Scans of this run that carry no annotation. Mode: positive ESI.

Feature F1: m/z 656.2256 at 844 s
peak, m/z, intensidade
1, 122.0294, 4
2, 149.0450, 6
3, 183.1837, 4
4, 221.0856, 7
5, 223.0639, 17
6, 225.0437, 6
7, 241.8234, 4
8, 251.0949, 5
9, 266.9973, 7
10, 268.7483, 4
11, 281.0508, 24
12, 285.0099, 19
13, 299.0614, 14
14, 327.2834, 4
15, 341.0178, 8
16, 355.0694, 100
17, 359.0279, 7
18, 370.1599, 4

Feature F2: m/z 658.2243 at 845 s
peak, m/z, intensidade
1, 266.8554, 3
2, 355.0381, 30
3, 356.0718, 17
4, 357.1285, 48
5, 371.1182, 11
6, 371.9936, 10
7, 373.0627, 20
8, 431.1815, 4
9, 444.8875, 4
10, 446.2466, 6
11, 447.0952, 18
12, 459.2908, 5
13, 579.1179, 5
14, 594.0894, 11
15, 595.0753, 100
16, 623.0596, 4
17, 640.6292, 5
18, 641.5083, 10

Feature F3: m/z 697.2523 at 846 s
peak, m/z, intensidade
1, 239.1705, 13
2, 309.2759, 15
3, 351.0215, 14
4, 352.1669, 14
5, 371.2000, 15
6, 447.1373, 14
7, 567.5048, 21
8, 599.4526, 13
9, 612.4040, 23
10, 613.3015, 16
11, 636.7172, 21
12, 638.3088, 14
13, 639.5861, 13
14, 662.3445, 12
15, 678.4185, 18
16, 679.3207, 100
17, 680.4328, 47
18, 687.8747, 14

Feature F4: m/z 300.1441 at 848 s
peak, m/z, intensidade
1, 107.9449, 4
2, 113.1460, 11
3, 136.0246, 3
4, 137.9001, 5
5, 141.1084, 9
6, 152.0114, 21
7, 168.1222, 12
8, 223.0330, 15
9, 226.2240, 4
10, 240.2361, 22
11, 241.1143, 6
12, 259.2193, 3
13, 265.2787, 3
14, 272.1950, 7
15, 276.2099, 3
16, 282.2325, 42
17, 283.2967, 100
18, 284.1061, 4

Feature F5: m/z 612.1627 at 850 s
peak, m/z, intensidade
1, 149.0453, 3
2, 207.0324, 6
3, 221.0849, 1
4, 223.0638, 74
5, 225.0431, 18
6, 266.9984, 4
7, 281.0512, 65
8, 285.0098, 8
9, 297.0822, 8
10, 299.0616, 48
11, 355.0700, 100
12, 400.9750, 1

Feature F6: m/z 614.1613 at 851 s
peak, m/z, intensidade
1, 196.0313, 5
2, 207.0329, 7
3, 209.0282, 5
4, 223.0636, 81
5, 224.0647, 24
6, 225.0588, 35
7, 227.0406, 6
8, 281.0508, 55
9, 282.0508, 21
10, 283.0486, 41
11, 285.0099, 9
12, 297.0817, 6
13, 299.0605, 31
14, 300.0619, 18
15, 301.0584, 28
16, 355.0700, 60
17, 356.0705, 30
18, 357.0676, 100

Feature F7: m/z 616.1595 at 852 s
peak, m/z, intensidade
1, 133.0861, 16
2, 223.0633, 55
3, 224.0648, 32
4, 225.0598, 56
5, 227.0405, 14
6, 281.0505, 31
7, 282.0527, 16
8, 283.0483, 54
9, 284.0456, 20
10, 285.0456, 17
11, 300.0609, 14
12, 301.0588, 48
13, 303.0562, 14
14, 355.0697, 16
15, 357.0676, 100
16, 358.0696, 27
17, 359.0651, 43
18, 597.4123, 19

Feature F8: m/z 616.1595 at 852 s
peak, m/z, intensidade
1, 280.9844, 6
2, 281.9658, 8
3, 282.9774, 18
4, 283.9830, 11
5, 284.9759, 8
6, 297.0728, 11
7, 297.9669, 9
8, 298.9734, 28
9, 299.9864, 8
10, 300.9846, 22
11, 356.9986, 16
12, 358.0821, 7
13, 358.9991, 8
14, 373.0688, 12
15, 375.0123, 11
16, 598.4388, 55
17, 599.0771, 100
18, 607.1539, 23

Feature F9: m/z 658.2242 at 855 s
peak, m/z, intensidade
1, 227.2429, 11
2, 355.0774, 46
3, 356.0892, 32
4, 357.0316, 53
5, 371.0467, 21
6, 372.1574, 17
7, 373.1278, 14
8, 394.3053, 6
9, 446.3100, 10
10, 447.0956, 8
11, 459.2395, 31
12, 572.8566, 18
13, 574.5909, 11
14, 594.3518, 23
15, 595.0248, 100
16, 639.5642, 14
17, 640.5497, 39
18, 641.4830, 97

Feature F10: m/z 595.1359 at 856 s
peak, m/z, intensidade
1, 281.0369, 77
2, 296.9859, 51
3, 355.1314, 65
4, 371.1346, 29
5, 443.0329, 30
6, 459.1471, 30
7, 465.1947, 45
8, 509.5304, 28
9, 510.1801, 32
10, 535.2394, 77
11, 536.5152, 38
12, 537.3091, 45
13, 553.8696, 37
14, 559.0959, 52
15, 576.6934, 70
16, 577.6375, 100
17, 578.5520, 54
18, 586.0781, 70

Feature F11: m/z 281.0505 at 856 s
peak, m/z, intensidade
1, 104.9845, 11
2, 148.9743, 7
3, 149.9966, 15
4, 151.0371, 13
5, 153.0409, 11
6, 155.0543, 7
7, 165.1135, 10
8, 193.0353, 9
9, 205.1287, 22
10, 207.1541, 52
11, 209.0535, 7
12, 221.0844, 10
13, 223.2635, 8
14, 245.0877, 13
15, 252.1354, 6
16, 262.3297, 5
17, 263.1439, 100
18, 264.2536, 10

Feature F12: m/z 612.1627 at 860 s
peak, m/z, intensidade
1, 144.1678, 2
2, 207.0310, 4
3, 223.0637, 67
4, 225.0428, 18
5, 267.0016, 4
6, 281.0512, 70
7, 285.0100, 9
8, 292.6969, 2
9, 297.0806, 8
10, 299.0613, 49
11, 314.8345, 2
12, 326.2729, 2
13, 355.0696, 100
14, 357.1466, 4
15, 401.1262, 2
16, 403.2961, 2
17, 426.9078, 2
18, 460.1973, 2

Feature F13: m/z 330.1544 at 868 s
peak, m/z, intensidade
1, 144.8895, 4
2, 185.9876, 22
3, 187.0836, 6
4, 197.1382, 3
5, 207.0855, 100
6, 230.1007, 3
7, 243.9944, 3
8, 245.0150, 4
9, 256.2587, 7
10, 258.1540, 4
11, 267.2935, 5
12, 268.2400, 15
13, 269.2637, 6
14, 272.1805, 16
15, 284.2458, 3
16, 286.1061, 3
17, 312.1859, 18
18, 313.1985, 26

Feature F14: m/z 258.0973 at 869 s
peak, m/z, intensidade
1, 111.0858, 5
2, 125.9671, 5
3, 128.0054, 5
4, 158.1983, 5
5, 171.1814, 11
6, 184.0301, 7
7, 196.9439, 12
8, 198.0502, 31
9, 198.9919, 30
10, 215.0497, 5
11, 216.0700, 16
12, 216.9460, 8
13, 226.0379, 8
14, 230.1120, 7
15, 239.1922, 5
16, 240.1169, 42
17, 241.1544, 100
18, 242.0998, 5

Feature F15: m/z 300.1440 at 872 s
peak, m/z, intensidade
1, 107.8934, 7
2, 130.8554, 7
3, 151.1772, 6
4, 168.0909, 14
5, 172.1449, 7
6, 177.0672, 11
7, 178.1076, 7
8, 200.1901, 17
9, 241.1878, 9
10, 243.8757, 6
11, 245.1069, 11
12, 254.2986, 15
13, 258.1733, 19
14, 266.3159, 13
15, 272.2663, 9
16, 282.2562, 55
17, 283.2126, 100
18, 300.1472, 24

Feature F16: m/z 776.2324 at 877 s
peak, m/z, intensidade
1, 280.9222, 32
2, 297.0901, 14
3, 298.9548, 10
4, 355.0428, 38
5, 371.0507, 39
6, 429.0962, 46
7, 445.1358, 26
8, 503.0962, 85
9, 519.0494, 22
10, 591.3315, 12
11, 691.3018, 19
12, 715.4707, 11
13, 716.4556, 12
14, 739.7308, 13
15, 740.9499, 100
16, 757.4476, 13
17, 758.4629, 16
18, 759.3635, 12

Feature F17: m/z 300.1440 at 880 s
peak, m/z, intensidade
1, 80.8698, 4
2, 109.0002, 8
3, 114.0031, 8
4, 151.1029, 11
5, 158.9213, 4
6, 168.0609, 9
7, 170.1696, 9
8, 198.2277, 14
9, 214.7777, 4
10, 216.2595, 10
11, 240.1136, 8
12, 241.1045, 6
13, 245.1841, 8
14, 253.9813, 14
15, 259.2590, 6
16, 265.2646, 8
17, 282.1833, 33
18, 283.2256, 100

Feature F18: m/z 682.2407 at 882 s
peak, m/z, intensidade
1, 277.1015, 23
2, 295.0596, 42
3, 355.1269, 100
4, 371.1491, 86
5, 443.2831, 21
6, 445.1031, 40
7, 577.0925, 44
8, 596.9908, 45
9, 597.9599, 21
10, 619.6911, 24
11, 622.1390, 22
12, 626.3552, 60
13, 646.1732, 56
14, 647.1465, 75
15, 651.1252, 19
16, 664.3961, 41
17, 665.4945, 20
18, 673.3500, 44

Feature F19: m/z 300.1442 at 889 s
peak, m/z, intensidade
1, 114.0892, 7
2, 123.0598, 1
3, 124.0601, 3
4, 156.0987, 7
5, 167.9199, 8
6, 186.0884, 2
7, 188.0916, 3
8, 204.1649, 3
9, 225.9778, 2
10, 240.0808, 20
11, 240.7953, 4
12, 258.9509, 4
13, 264.2242, 15
14, 282.1053, 35
15, 283.1093, 100
16, 297.2097, 2

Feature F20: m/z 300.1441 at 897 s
peak, m/z, intensidade
1, 109.0225, 12
2, 110.0090, 8
3, 113.0735, 7
4, 148.9855, 5
5, 182.8294, 5
6, 187.9971, 17
7, 194.7862, 5
8, 223.2521, 15
9, 225.2587, 13
10, 232.2461, 15
11, 240.2826, 33
12, 241.1472, 6
13, 242.2972, 5
14, 255.1638, 8
15, 256.2585, 18
16, 264.3019, 15
17, 282.3268, 90
18, 283.1118, 100

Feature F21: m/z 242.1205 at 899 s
peak, m/z, intensidade
1, 98.0676, 7
2, 106.0762, 4
3, 140.1020, 6
4, 140.9579, 4
5, 142.0489, 12
6, 154.1799, 5
7, 169.0323, 11
8, 181.1378, 12
9, 182.0588, 59
10, 183.1512, 31
11, 184.2044, 5
12, 196.1530, 28
13, 198.0347, 4
14, 199.1889, 5
15, 200.0014, 8
16, 201.8543, 17
17, 224.1582, 100
18, 225.1996, 25

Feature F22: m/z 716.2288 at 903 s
peak, m/z, intensidade
1, 147.0661, 3
2, 149.0449, 11
3, 163.0614, 3
4, 207.0323, 2
5, 221.0840, 4
6, 223.0638, 13
7, 225.0429, 9
8, 237.0795, 64
9, 266.9994, 11
10, 281.0513, 23
11, 285.0097, 23
12, 299.0617, 18
13, 341.0177, 47
14, 355.0700, 100
15, 359.0285, 29
16, 371.1013, 6
17, 415.0381, 2
18, 429.0893, 14

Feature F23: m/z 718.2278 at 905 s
peak, m/z, intensidade
1, 298.9044, 6
2, 355.0326, 15
3, 355.9724, 13
4, 356.9841, 18
5, 371.1058, 15
6, 372.0419, 8
7, 373.0621, 20
8, 429.0811, 51
9, 430.0176, 43
10, 430.9954, 100
11, 445.0084, 18
12, 446.0765, 22
13, 447.0187, 37
14, 521.0663, 8
15, 653.0040, 17
16, 668.1443, 22
17, 669.0252, 81
18, 682.9963, 64

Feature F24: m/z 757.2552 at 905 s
peak, m/z, intensidade
1, 474.3648, 20
2, 511.1946, 21
3, 572.3224, 16
4, 573.2814, 15
5, 601.6451, 15
6, 611.2178, 15
7, 621.2631, 19
8, 671.4318, 27
9, 672.1981, 16
10, 672.9915, 24
11, 697.3322, 50
12, 698.4006, 17
13, 699.2964, 19
14, 712.6720, 15
15, 715.2465, 15
16, 738.5879, 50
17, 739.6263, 100
18, 747.9003, 21

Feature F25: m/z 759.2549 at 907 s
peak, m/z, intensidade
1, 184.1314, 40
2, 282.1047, 42
3, 299.9659, 21
4, 502.9943, 27
5, 504.0577, 41
6, 531.4168, 31
7, 661.2914, 22
8, 673.9186, 24
9, 685.6511, 30
10, 696.3362, 35
11, 698.2869, 46
12, 699.3188, 23
13, 723.2930, 41
14, 727.5566, 22
15, 740.6519, 68
16, 741.7032, 100
17, 742.6833, 23
18, 753.2083, 29

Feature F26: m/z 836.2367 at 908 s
peak, m/z, intensidade
1, 281.0377, 23
2, 299.0530, 5
3, 340.9476, 13
4, 355.0847, 100
5, 357.1636, 7
6, 371.1198, 17
7, 429.0042, 31
8, 445.0522, 14
9, 503.0567, 39
10, 577.1751, 10
11, 751.1398, 9
12, 776.5083, 6
13, 797.4153, 6
14, 798.6571, 6
15, 799.3160, 8
16, 801.2398, 8
17, 818.5746, 14
18, 819.4459, 7

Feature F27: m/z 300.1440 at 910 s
peak, m/z, intensidade
1, 121.0937, 4
2, 124.1053, 8
3, 157.1640, 7
4, 168.1362, 4
5, 180.9936, 10
6, 198.8999, 5
7, 201.1690, 7
8, 238.1851, 18
9, 240.1320, 28
10, 241.8575, 5
11, 245.1485, 8
12, 254.2052, 11
13, 257.8221, 17
14, 259.1012, 8
15, 272.1421, 15
16, 281.0096, 8
17, 282.0695, 51
18, 283.1444, 100

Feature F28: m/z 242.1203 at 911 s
peak, m/z, intensidade
1, 109.0489, 6
2, 123.9080, 6
3, 142.0799, 10
4, 156.0917, 9
5, 164.0916, 11
6, 168.1968, 8
7, 170.1432, 6
8, 181.1266, 8
9, 182.0208, 38
10, 183.0557, 8
11, 196.1946, 8
12, 197.1353, 9
13, 199.1613, 8
14, 200.1370, 15
15, 205.1143, 9
16, 212.2115, 16
17, 224.0486, 100
18, 225.2335, 14

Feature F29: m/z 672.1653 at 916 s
peak, m/z, intensidade
1, 149.0448, 8
2, 207.0323, 8
3, 221.0851, 6
4, 223.0638, 63
5, 225.0430, 17
6, 266.9984, 14
7, 281.0514, 69
8, 285.0101, 22
9, 297.0858, 6
10, 299.0616, 50
11, 326.9661, 4
12, 341.0180, 19
13, 344.9778, 9
14, 355.0700, 100
15, 359.0283, 16
16, 415.0391, 12
17, 460.9533, 9
18, 475.0006, 5

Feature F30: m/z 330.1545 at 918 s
peak, m/z, intensidade
1, 123.9291, 3
2, 144.9965, 6
3, 169.0500, 5
4, 186.0419, 27
5, 187.0394, 10
6, 207.0693, 100
7, 238.1787, 4
8, 254.2633, 4
9, 256.1609, 5
10, 258.2036, 11
11, 268.2527, 21
12, 269.2589, 8
13, 269.9236, 5
14, 272.2195, 8
15, 295.0426, 18
16, 311.0230, 6
17, 312.2168, 39
18, 313.2363, 31

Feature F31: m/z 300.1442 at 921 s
peak, m/z, intensidade
1, 108.9829, 8
2, 122.0922, 9
3, 128.0382, 12
4, 168.0031, 58
5, 182.1077, 8
6, 186.1894, 10
7, 200.0250, 15
8, 224.7902, 14
9, 227.1361, 13
10, 230.0298, 14
11, 240.1482, 18
12, 242.0814, 23
13, 245.3094, 13
14, 257.2241, 24
15, 258.3023, 18
16, 282.2471, 74
17, 283.2045, 100
18, 285.2940, 18

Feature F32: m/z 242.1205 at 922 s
peak, m/z, intensidade
1, 80.9479, 11
2, 97.0890, 7
3, 128.0336, 5
4, 133.1686, 4
5, 142.1469, 8
6, 147.0310, 6
7, 181.1812, 6
8, 182.0321, 58
9, 182.9819, 6
10, 197.1649, 8
11, 200.0324, 15
12, 205.8908, 5
13, 215.0252, 6
14, 222.1253, 8
15, 223.2005, 21
16, 224.2379, 100
17, 225.1950, 57
18, 226.8724, 7

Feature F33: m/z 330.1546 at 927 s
peak, m/z, intensidade
1, 123.0564, 4
2, 144.9937, 9
3, 185.9333, 19
4, 207.0462, 100
5, 245.0655, 5
6, 254.0621, 6
7, 255.0656, 5
8, 256.1671, 4
9, 267.1785, 4
10, 268.3112, 20
11, 269.0453, 10
12, 270.1739, 5
13, 271.2044, 6
14, 284.2225, 6
15, 295.1649, 6
16, 312.2847, 14
17, 313.1645, 20
18, 315.2396, 5

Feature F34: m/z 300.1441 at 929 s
peak, m/z, intensidade
1, 137.0627, 6
2, 140.9938, 5
3, 158.1193, 5
4, 164.0724, 5
5, 168.0752, 12
6, 198.1425, 8
7, 200.1244, 8
8, 210.0824, 8
9, 214.2454, 6
10, 214.9312, 10
11, 241.2513, 7
12, 242.1881, 10
13, 243.1595, 14
14, 254.2546, 13
15, 264.3336, 6
16, 282.3206, 20
17, 283.1880, 100
18, 283.8376, 6

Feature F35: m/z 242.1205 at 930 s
peak, m/z, intensidade
1, 98.0096, 7
2, 110.1247, 6
3, 122.0524, 10
4, 127.1404, 11
5, 146.8696, 7
6, 149.1723, 10
7, 156.1267, 8
8, 168.0264, 8
9, 169.1359, 36
10, 177.9900, 18
11, 182.1093, 82
12, 200.0268, 41
13, 207.7654, 8
14, 214.0649, 27
15, 215.1127, 13
16, 224.1614, 100
17, 225.0439, 54
18, 233.1667, 8

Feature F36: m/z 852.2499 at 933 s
peak, m/z, intensidade
1, 281.0040, 8
2, 355.0284, 42
3, 356.0312, 19
4, 357.0326, 30
5, 371.0359, 12
6, 372.0510, 7
7, 373.0406, 8
8, 429.0464, 8
9, 430.0562, 5
10, 431.0409, 11
11, 445.0365, 10
12, 446.0457, 6
13, 447.0752, 12
14, 503.1031, 6
15, 505.0396, 12
16, 579.0026, 7
17, 815.8281, 11
18, 817.0291, 100

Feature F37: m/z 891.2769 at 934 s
peak, m/z, intensidade
1, 514.3328, 24
2, 529.6613, 24
3, 706.6022, 30
4, 755.0517, 66
5, 772.6103, 22
6, 805.6961, 100
7, 806.6417, 31
8, 826.9810, 24
9, 830.9761, 38
10, 832.6574, 53
11, 833.4340, 23
12, 843.3239, 24
13, 853.3215, 42
14, 854.6295, 39
15, 859.7023, 22
16, 867.9830, 30
17, 872.9570, 57
18, 873.8219, 63

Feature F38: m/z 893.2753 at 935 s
peak, m/z, intensidade
1, 421.2164, 12
2, 448.9415, 69
3, 490.0703, 22
4, 543.4876, 34
5, 585.4713, 11
6, 587.5844, 27
7, 601.4517, 16
8, 638.6969, 11
9, 708.5126, 22
10, 711.0096, 12
11, 784.5908, 56
12, 813.6922, 37
13, 849.5206, 43
14, 851.4285, 100
15, 856.0332, 33
16, 857.7761, 24
17, 874.5942, 39

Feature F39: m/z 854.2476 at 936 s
peak, m/z, intensidade
1, 282.9921, 11
2, 355.0562, 22
3, 356.0044, 23
4, 357.0832, 45
5, 358.0652, 16
6, 359.0287, 16
7, 371.9947, 7
8, 372.9925, 12
9, 431.0750, 9
10, 432.0563, 7
11, 445.9908, 8
12, 447.0952, 11
13, 448.1400, 7
14, 505.0341, 12
15, 507.1142, 9
16, 581.0432, 8
17, 818.1787, 22
18, 819.0274, 100

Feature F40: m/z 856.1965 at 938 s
peak, m/z, intensidade
1, 357.1613, 43
2, 359.0977, 38
3, 820.1586, 25
4, 821.1088, 100

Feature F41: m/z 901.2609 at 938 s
peak, m/z, intensidade
1, 506.9833, 27
2, 591.3332, 19
3, 616.3792, 23
4, 632.4648, 20
5, 714.6354, 20
6, 741.7827, 19
7, 765.6521, 36
8, 767.3734, 28
9, 813.8898, 26
10, 815.1118, 40
11, 816.3611, 49
12, 838.9298, 22
13, 856.9047, 24
14, 865.8398, 35
15, 872.2911, 53
16, 883.3387, 100
17, 886.1816, 22
18, 892.6317, 36

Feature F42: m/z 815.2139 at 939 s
peak, m/z, intensidade
1, 192.9698, 11
2, 313.1600, 12
3, 336.2468, 10
4, 349.2198, 14
5, 355.1653, 62
6, 480.7329, 10
7, 539.6584, 18
8, 544.4911, 12
9, 628.5606, 11
10, 639.5319, 20
11, 730.0413, 22
12, 752.5085, 15
13, 753.6844, 18
14, 755.6674, 36
15, 757.7639, 19
16, 779.8488, 19
17, 796.4847, 73
18, 797.6643, 100

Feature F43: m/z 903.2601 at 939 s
peak, m/z, intensidade
1, 356.1234, 25
2, 371.1513, 27
3, 499.3393, 34
4, 576.3420, 37
5, 631.7903, 34
6, 647.7056, 33
7, 657.7017, 25
8, 677.8101, 33
9, 732.3569, 24
10, 773.2906, 38
11, 817.3186, 36
12, 818.5077, 100
13, 840.3906, 41
14, 845.2153, 61
15, 858.8061, 36
16, 872.8629, 28
17, 885.2427, 49
18, 887.0474, 24

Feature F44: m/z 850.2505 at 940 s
peak, m/z, intensidade
1, 149.0447, 13
2, 205.0845, 5
3, 223.0635, 13
4, 246.8006, 6
5, 250.9623, 5
6, 266.9974, 14
7, 281.0517, 28
8, 285.0103, 27
9, 299.0617, 27
10, 341.0182, 31
11, 353.3713, 5
12, 355.0697, 100
13, 359.0284, 29
14, 429.0876, 10
15, 779.8168, 5
16, 823.5753, 5
17, 833.7067, 5
18, 844.0602, 5

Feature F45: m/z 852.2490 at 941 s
peak, m/z, intensidade
1, 281.0475, 20
2, 341.0759, 13
3, 355.0319, 49
4, 356.0730, 29
5, 357.1664, 32
6, 371.2020, 15
7, 373.1772, 17
8, 429.1458, 15
9, 431.0999, 11
10, 445.0112, 14
11, 446.1470, 7
12, 447.2867, 18
13, 503.1129, 8
14, 505.2134, 10
15, 579.2202, 9
16, 815.4926, 14
17, 816.5486, 48
18, 817.2574, 100

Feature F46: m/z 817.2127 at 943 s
peak, m/z, intensidade
1, 264.9800, 9
2, 355.2498, 8
3, 365.3735, 10
4, 385.3386, 25
5, 459.3158, 10
6, 512.1797, 9
7, 573.1287, 8
8, 680.9623, 11
9, 701.8654, 11
10, 755.4537, 7
11, 756.6345, 8
12, 757.6903, 13
13, 759.8159, 10
14, 773.6429, 17
15, 782.0688, 100
16, 798.4221, 7
17, 799.6047, 57
18, 800.6628, 30

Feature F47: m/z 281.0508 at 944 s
peak, m/z, intensidade
1, 105.0380, 14
2, 110.1073, 4
3, 128.9934, 5
4, 147.0052, 7
5, 148.9332, 7
6, 150.9770, 10
7, 165.0859, 8
8, 193.0914, 8
9, 196.9611, 11
10, 203.0115, 9
11, 205.0743, 17
12, 206.0945, 22
13, 207.0463, 51
14, 218.2313, 4
15, 221.1217, 16
16, 234.9846, 21
17, 249.1062, 10
18, 263.2807, 100

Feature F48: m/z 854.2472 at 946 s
peak, m/z, intensidade
1, 280.9443, 12
2, 283.0128, 6
3, 355.0755, 19
4, 356.0331, 20
5, 357.0616, 36
6, 358.0176, 15
7, 359.0135, 10
8, 373.0128, 19
9, 430.9866, 16
10, 447.0892, 22
11, 448.0193, 8
12, 449.0485, 11
13, 505.0447, 17
14, 506.1395, 9
15, 507.0046, 8
16, 580.0531, 6
17, 817.6392, 10
18, 818.9962, 100

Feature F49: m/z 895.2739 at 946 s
peak, m/z, intensidade
1, 223.0475, 29
2, 266.9500, 21
3, 446.2177, 22
4, 450.9864, 42
5, 484.2498, 16
6, 517.4812, 16
7, 713.7089, 96
8, 741.2532, 90
9, 751.3080, 49
10, 752.5392, 23
11, 758.9428, 28
12, 759.9993, 100
13, 818.7009, 87
14, 850.6598, 65
15, 851.8943, 52
16, 858.0162, 46
17, 858.7135, 46
18, 877.6566, 54

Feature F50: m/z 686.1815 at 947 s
peak, m/z, intensidade
1, 149.0449, 3
2, 207.0321, 5
3, 221.0842, 1
4, 223.0638, 53
5, 225.0430, 15
6, 266.9990, 9
7, 281.0512, 45
8, 285.0098, 18
9, 297.0822, 6
10, 299.0618, 29
11, 339.0386, 1
12, 341.0179, 14
13, 355.0701, 100
14, 359.0287, 11
15, 371.1011, 6
16, 373.0803, 1
17, 429.0887, 16
18, 460.9497, 1

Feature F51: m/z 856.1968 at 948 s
peak, m/z, intensidade
1, 284.1140, 13
2, 355.9557, 12
3, 357.0636, 41
4, 357.9684, 20
5, 359.0451, 22
6, 373.0313, 25
7, 432.1861, 8
8, 447.0221, 10
9, 449.0244, 27
10, 507.1248, 9
11, 521.2456, 8
12, 581.0106, 11
13, 701.3043, 8
14, 771.2422, 16
15, 818.0597, 7
16, 821.0133, 100
17, 837.4476, 12
18, 838.5258, 7

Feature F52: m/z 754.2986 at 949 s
peak, m/z, intensidade
1, 220.8687, 1
2, 266.8456, 1
3, 280.9919, 3
4, 284.9509, 1
5, 354.9523, 100
6, 370.9872, 14
7, 577.0352, 6
8, 590.8553, 2
9, 592.0726, 13
10, 593.0054, 91
11, 617.5822, 1
12, 668.9584, 3
13, 736.0638, 2
14, 737.0089, 1

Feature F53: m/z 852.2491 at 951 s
peak, m/z, intensidade
1, 281.3456, 9
2, 355.0836, 37
3, 356.1075, 20
4, 357.1335, 38
5, 371.1322, 13
6, 372.1454, 6
7, 373.1526, 11
8, 429.1514, 13
9, 430.2625, 7
10, 431.0923, 9
11, 445.1216, 13
12, 447.1452, 12
13, 503.0588, 8
14, 504.2123, 10
15, 505.0712, 14
16, 801.0648, 9
17, 815.9194, 7
18, 817.1637, 100

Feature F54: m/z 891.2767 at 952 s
peak, m/z, intensidade
1, 447.0179, 28
2, 474.3110, 33
3, 518.1899, 30
4, 550.5423, 33
5, 563.1382, 56
6, 704.4608, 34
7, 748.0965, 37
8, 755.0504, 46
9, 761.8102, 62
10, 805.5333, 100
11, 806.5043, 68
12, 815.8579, 46
13, 826.9627, 36
14, 828.2662, 69
15, 832.8411, 30
16, 854.7983, 28
17, 871.3207, 29
18, 873.4811, 96

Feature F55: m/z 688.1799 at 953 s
peak, m/z, intensidade
1, 223.0639, 64
2, 224.0640, 16
3, 225.0550, 25
4, 266.9986, 11
5, 281.0513, 42
6, 282.0518, 15
7, 283.0485, 30
8, 285.0097, 19
9, 287.0062, 11
10, 299.0611, 31
11, 300.0618, 11
12, 301.0591, 21
13, 341.0176, 10
14, 343.0157, 11
15, 355.0699, 82
16, 356.0704, 45
17, 357.0675, 100
18, 431.0869, 20

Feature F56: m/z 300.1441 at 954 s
peak, m/z, intensidade
1, 109.9211, 3
2, 122.1106, 7
3, 124.8902, 4
4, 141.0286, 7
5, 155.0805, 5
6, 163.1200, 2
7, 165.0085, 9
8, 166.1522, 7
9, 171.0531, 3
10, 196.1259, 3
11, 239.8972, 6
12, 247.2412, 11
13, 264.0682, 14
14, 265.2666, 6
15, 274.2706, 2
16, 282.1420, 31
17, 283.0641, 100
18, 284.0944, 10

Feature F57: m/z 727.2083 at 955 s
peak, m/z, intensidade
1, 421.4256, 18
2, 537.5276, 22
3, 639.3841, 51
4, 641.7477, 59
5, 642.7124, 31
6, 664.0586, 24
7, 666.4338, 20
8, 667.3847, 42
9, 669.4558, 36
10, 673.2238, 48
11, 684.5158, 16
12, 691.2221, 29
13, 693.0522, 21
14, 708.8839, 45
15, 709.7363, 100
16, 710.5000, 16
17, 713.9300, 20
18, 718.5453, 56

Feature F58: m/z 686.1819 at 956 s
peak, m/z, intensidade
1, 149.0450, 3
2, 207.0319, 5
3, 209.0113, 1
4, 223.0638, 54
5, 225.0428, 17
6, 266.9991, 9
7, 281.0512, 49
8, 285.0097, 17
9, 297.0823, 6
10, 299.0616, 35
11, 341.0175, 13
12, 355.0699, 100
13, 359.0288, 10
14, 371.1007, 5
15, 373.0795, 1
16, 429.0889, 16

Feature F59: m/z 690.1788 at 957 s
peak, m/z, intensidade
1, 223.0637, 46
2, 224.0640, 22
3, 225.0592, 38
4, 227.0399, 13
5, 281.0510, 26
6, 282.0511, 21
7, 283.0484, 45
8, 284.0486, 15
9, 287.0076, 14
10, 299.0605, 14
11, 300.0616, 13
12, 301.0590, 34
13, 355.0702, 27
14, 356.0706, 36
15, 357.0675, 100
16, 358.0667, 42
17, 359.0657, 38
18, 431.0867, 14

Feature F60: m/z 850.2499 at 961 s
peak, m/z, intensidade
1, 281.0464, 21
2, 296.9917, 7
3, 298.9962, 8
4, 341.0645, 10
5, 355.0793, 100
6, 371.0815, 25
7, 429.0917, 26
8, 445.1295, 28
9, 503.1284, 15
10, 519.1452, 8
11, 577.0987, 21
12, 765.1790, 14
13, 786.9469, 8
14, 790.5075, 7
15, 813.8612, 10
16, 814.5185, 18
17, 815.1796, 74
18, 832.6793, 9

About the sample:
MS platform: LTQ Velos ETD
Run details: method: LC-MS/MS lipidomics positive mode; run type: blank
Data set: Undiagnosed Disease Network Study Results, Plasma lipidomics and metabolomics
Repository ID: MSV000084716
